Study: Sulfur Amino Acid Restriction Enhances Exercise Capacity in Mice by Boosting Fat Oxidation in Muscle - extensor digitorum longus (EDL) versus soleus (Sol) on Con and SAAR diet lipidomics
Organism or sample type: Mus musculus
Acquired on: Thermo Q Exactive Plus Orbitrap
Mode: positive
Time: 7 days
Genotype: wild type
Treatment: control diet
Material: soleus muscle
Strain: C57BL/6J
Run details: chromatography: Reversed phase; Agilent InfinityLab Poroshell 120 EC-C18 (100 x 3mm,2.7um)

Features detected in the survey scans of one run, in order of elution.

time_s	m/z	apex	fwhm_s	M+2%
341	459.220	1.6e5	30	-
344	364.196	1.3e5	15	-
345	277.141	6.2e4	18	-
347	341.157	1.1e5	38	-
347	270.149	8.1e4	12	-
348	404.300	5.4e4	25	-
350	317.175	7.4e4	13	-
351	314.232	1.1e5	10	-
354	584.328	4.4e5	48	-
356	261.110	4.0e5	13	-
356	287.164	5.0e4	9	-
357	516.250	6.8e4	21	-
357	792.554	6.0e4	22	-
357	493.284	5.7e4	22	-
359	506.332	4.0e5	62	-
359	510.327	1.5e5	30	-
359	482.296	1.0e5	30	-
359	454.264	8.3e4	25	-
359	497.236	5.9e4	35	-
362	441.209	2.5e5	43	-
362	325.143	1.2e5	7	-
362	504.280	1.1e5	73	-
362	360.180	8.2e4	7	-
363	453.209	6.0e4	21	-
363	496.312	5.3e4	24	-
365	448.254	3.0e5	48	-
365	522.291	3.0e5	48	-
365	266.172	2.5e5	12	-
365	530.332	1.8e5	83	-
365	465.289	1.4e5	53	-
365	716.406	9.0e4	32	-
365	428.264	7.9e4	60	-
365	377.195	7.7e4	31	-
365	339.216	5.9e4	28	-
365	418.316	5.8e4	27	-
365	489.325	5.7e4	29	-
366	641.348	3.3e5	15	-
366	482.259	3.0e5	23	-
366	626.374	2.8e5	20	-
366	670.400	2.3e5	26	-
366	561.252	9.2e4	15	-
366	471.220	8.5e4	37	-
366	715.384	7.3e4	10	-
366	577.378	7.1e4	27	-
366	527.247	7.0e4	35	-
366	635.288	6.9e4	9	-
366	605.327	6.7e4	10	-
367	753.351	2.5e5	16	-
367	416.264	2.4e5	68	-
367	556.296	2.2e5	18	-
367	642.369	2.1e5	34	-
367	730.421	1.8e5	20	-
367	700.411	1.5e5	20	-
367	630.333	1.5e5	16	-
367	499.251	1.2e5	81	-
367	487.215	7.8e4	16	-
367	704.369	7.6e4	7	-
367	603.299	6.9e4	40	-
367	477.288	6.9e4	17	-
367	744.437	5.8e4	12	-
367	305.175	5.2e4	22	-
369	756.437	3.1e5	19	-
369	270.206	2.9e5	10	-
369	702.390	2.3e5	17	-
369	400.305	1.5e5	72	-
369	672.380	1.4e5	32	-
369	419.238	1.1e5	9	-
369	463.309	9.3e4	19	-
369	342.191	8.1e4	18	-
369	345.190	6.9e4	10	-
369	776.426	6.5e4	7	-
370	367.172	2.6e5	25	-
370	822.432	2.6e5	16	-
370	552.338	2.1e5	53	-
370	461.293	2.1e5	13	-
370	610.379	1.9e5	34	-
370	383.167	1.7e5	13	-
370	488.285	1.4e5	73	-
370	252.195	1.2e5	10	-
370	474.270	1.0e5	98	-
370	830.474	7.6e4	12	-
370	655.373	7.6e4	12	-
370	827.387	7.1e4	9	-
370	506.260	6.8e4	34	-
370	551.326	6.0e4	9	-
370	423.199	5.9e4	25	-
372	568.332	3.6e5	32	-
372	408.222	3.6e5	25	-
372	536.343	3.3e5	40	-
372	418.243	3.3e5	51	-
372	598.343	3.1e5	26	-
372	621.251	1.2e5	13	-
372	896.468	8.9e4	12	-
372	327.216	7.4e4	16	-
372	505.320	7.2e4	45	-
373	444.295	6.3e5	31	-
373	344.243	1.3e5	62	-
373	327.180	7.0e4	20	-
375	654.369	2.1e5	37	-
375	547.215	1.7e5	20	-
375	436.233	1.5e5	32	-
375	321.166	8.3e4	9	-
375	556.405	6.4e4	7	-
375	604.333	6.0e4	10	-
376	566.280	1.4e5	26	-
376	806.437	1.4e5	15	-
376	433.299	1.2e5	42	-
376	728.406	1.2e5	35	-
376	734.432	1.2e5	71	-
376	578.317	1.1e5	65	-
376	341.232	1.0e5	12	-
376	784.432	6.7e4	18	-
376	611.383	6.5e4	15	-
378	316.248	5.3e5	10	-
378	331.190	4.8e5	10	-
378	737.356	1.6e5	16	-
378	626.338	9.1e4	31	-
378	563.413	7.5e4	7	-
379	658.364	3.4e5	35	-
379	732.401	2.6e5	17	-
379	740.442	2.1e5	28	-
379	654.406	1.5e5	38	-
379	662.411	1.5e5	68	-
379	708.380	1.1e5	32	-
379	874.785	8.5e4	26	-
381	432.295	5.2e5	42	-
381	666.405	4.6e5	31	-
381	640.390	3.8e5	28	-
381	612.358	3.7e5	31	-
381	589.283	3.7e5	47	-
381	490.301	3.7e5	64	-
381	580.333	3.0e5	38	-
381	663.319	2.9e5	25	-
381	652.317	2.1e5	23	-
381	686.395	1.9e5	23	-
381	646.379	1.9e5	53	-
381	560.343	1.8e5	54	-
381	602.353	1.6e5	54	-
381	562.322	1.5e5	66	-
381	712.411	1.5e5	51	-
381	690.405	1.3e5	64	-
381	714.427	1.3e5	25	-
381	652.354	1.0e5	59	-
381	581.372	1.0e5	28	-
381	661.304	9.6e4	21	-
381	668.422	9.2e4	29	-
381	594.312	8.0e4	44	-
381	632.364	7.3e4	25	-
381	726.390	6.4e4	7	-
382	424.305	4.3e5	16	-
382	524.306	3.9e5	31	-
382	506.296	2.9e5	63	-
382	368.243	2.8e5	13	-
382	610.343	1.9e5	47	-
382	604.369	1.9e5	81	-
382	450.321	1.8e5	13	-
382	478.265	1.6e5	54	-
382	730.385	1.4e5	26	-
382	558.327	1.3e5	45	-
382	275.164	1.1e5	50	-
382	518.296	1.0e5	78	-
382	814.479	8.4e4	13	-
382	579.357	7.9e4	70	-
382	521.351	7.5e4	23	-
382	692.384	7.3e4	19	-
382	648.358	6.6e4	19	-
382	786.447	6.2e4	12	-
383	494.296	5.0e5	32	-
383	478.301	2.5e5	88	-
383	396.274	2.4e5	15	-
383	446.275	2.1e5	85	-
383	634.379	1.6e5	66	-
383	438.321	1.3e5	31	-
383	502.301	1.3e5	78	-
383	279.093	1.2e5	9	-
383	647.325	1.2e5	51	-
383	684.380	1.1e5	41	-
383	586.343	8.6e4	15	-
383	721.361	7.8e4	10	-
383	634.343	7.4e4	25	-
383	588.338	7.2e4	47	-
383	528.316	6.6e4	41	-
383	568.369	6.3e4	9	-
385	515.246	3.8e5	16	-
385	564.338	3.6e5	54	-
385	580.369	3.4e5	29	-
385	450.269	2.6e5	67	-
385	638.374	2.4e5	57	-
385	656.348	2.4e5	32	-
385	512.307	1.8e5	19	-
385	398.290	1.6e5	77	-
385	472.290	1.6e5	86	-
385	473.178	1.6e5	19	-
385	636.359	1.5e5	69	-
385	738.427	1.5e5	54	-
385	548.307	1.5e5	69	-
385	552.301	1.5e5	41	-
385	678.406	1.4e5	76	-
385	369.227	1.3e5	53	-
385	592.333	1.2e5	69	-
